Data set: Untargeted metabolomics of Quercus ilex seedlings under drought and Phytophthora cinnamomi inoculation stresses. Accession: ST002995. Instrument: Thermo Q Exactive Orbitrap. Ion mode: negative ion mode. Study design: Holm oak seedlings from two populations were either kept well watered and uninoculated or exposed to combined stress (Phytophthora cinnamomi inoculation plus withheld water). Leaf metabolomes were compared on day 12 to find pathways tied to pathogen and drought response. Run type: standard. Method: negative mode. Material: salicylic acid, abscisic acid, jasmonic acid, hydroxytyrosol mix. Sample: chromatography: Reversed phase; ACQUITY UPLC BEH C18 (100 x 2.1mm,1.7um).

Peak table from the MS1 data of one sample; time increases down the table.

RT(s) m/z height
793 241.9136 6.2e5
793 362.8510 4.3e5
793 215.9215 3.2e5
793 414.8738 2.6e5
793 336.8433 2.6e5
793 264.8439 2.0e5
793 482.8078 1.9e5
793 450.8296 1.9e5
794 324.8684 1.1e6
794 113.0007 1.0e6
794 326.8653 9.6e5
794 158.9909 6.9e5
794 112.9687 6.8e5
794 241.0722 6.6e5
794 238.8806 6.1e5
794 168.9893 5.9e5
794 259.9334 4.6e5
794 266.8822 4.6e5
794 254.8898 4.1e5
794 328.8637 3.8e5
794 297.0683 2.4e5
794 320.8483 2.3e5
795 232.9146 9.3e5
795 213.9106 8.4e5
795 243.9175 8.1e5
795 292.9053 6.9e5
795 196.8566 6.9e5
795 284.8860 6.4e5
795 218.8954 5.8e5
795 104.9538 5.7e5
795 194.8596 5.5e5
795 347.8922 5.5e5
795 210.9162 4.6e5
795 308.9210 4.6e5
795 234.9114 4.5e5
795 231.9314 4.1e5
795 300.9022 4.1e5
795 298.9217 3.9e5
795 150.9478 3.7e5
795 360.8923 3.6e5
795 252.9035 2.8e5
795 132.9000 1.1e6
795 112.4044 1.1e6
795 233.8817 1.1e6
795 113.5713 1.0e6
795 154.8984 9.5e5
795 119.9465 8.5e5
795 232.8333 5.8e5
795 222.9154 5.8e5
795 294.8333 5.5e5
795 113.5454 4.8e5
795 292.8366 4.3e5
795 311.9048 3.3e5
795 277.0538 2.2e5
796 175.9811 1.1e6
796 328.9114 1.1e6
796 79.9572 1.0e6
796 126.9529 9.8e5
796 123.0120 8.6e5
796 126.9050 8.1e5
796 159.9651 7.2e5
796 188.8658 7.1e5
796 350.8930 6.9e5
796 268.8698 6.8e5
796 274.8870 6.0e5
796 344.8763 6.0e5
796 301.9056 5.2e5
796 94.9903 4.1e5
796 172.9412 3.7e5
796 295.8892 3.7e5
797 421.9146 1.1e6
797 293.0490 1.1e6
797 113.5703 1.1e6
797 368.9187 5.8e5
797 287.0381 5.8e5
797 91.4605 5.2e5
797 152.9781 5.1e5
797 112.4296 5.0e5
797 264.9097 4.0e5
797 207.0120 3.5e5
798 212.9386 9.8e5
798 113.0125 7.9e5
798 280.9258 4.0e5
798 310.9155 2.6e5
799 96.9601 9.6e5
799 151.0399 9.5e5
799 184.9436 7.8e5
799 398.8575 7.5e5
799 158.9253 5.4e5
799 236.8872 4.5e5
799 450.8282 4.5e5
799 210.9107 4.0e5
799 456.8463 3.8e5
799 348.8430 3.4e5
799 266.9049 3.3e5
799 404.8743 3.2e5
799 330.8793 2.9e5
799 306.8609 2.6e5
799 318.8533 2.0e5
799 436.8126 1.6e5
